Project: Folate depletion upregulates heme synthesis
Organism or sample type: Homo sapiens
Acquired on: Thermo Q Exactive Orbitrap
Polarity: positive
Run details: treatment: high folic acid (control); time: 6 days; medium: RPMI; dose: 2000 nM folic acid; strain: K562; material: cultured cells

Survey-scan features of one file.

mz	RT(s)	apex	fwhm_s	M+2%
331.114	410	1.5e5	26	-
251.124	410	1.3e5	17	-
304.139	410	1.2e5	20	-
389.119	410	1.1e5	11	-
302.135	410	1.1e5	13	-
240.098	410	1.0e5	11	-
321.129	410	1.0e5	17	-
187.108	412	8.9e5	22	-
311.038	412	6.5e5	17	-
143.045	412	3.8e5	15	-
314.031	412	3.6e5	13	-
362.109	412	2.4e5	20	-
130.086	412	2.4e5	15	-
111.019	412	2.2e5	11	-
257.029	412	1.6e5	11	-
223.083	412	1.5e5	9	-
260.124	412	1.3e5	17	-
179.043	412	1.3e5	9	-
403.135	412	1.2e5	9	-
121.040	412	1.2e5	9	-
209.056	412	1.1e5	26	-
213.040	412	1.0e5	11	-
423.104	412	1.0e5	13	-
239.066	412	9.9e4	11	-
271.045	414	8.6e5	15	-
306.082	414	4.9e5	22	-
208.024	414	3.8e5	17	-
392.119	414	2.1e5	13	-
239.019	414	1.2e5	13	-
198.088	414	1.1e5	22	-
232.082	416	8.0e5	20	-
218.114	416	6.9e5	17	-
307.114	416	5.6e5	20	-
186.051	416	3.7e5	13	-
228.098	416	3.7e5	24	-
322.161	416	2.0e5	11	-
436.109	416	1.9e5	20	-
276.119	416	1.8e5	20	-
169.061	416	1.5e5	30	-
747.610	416	1.5e5	22	-
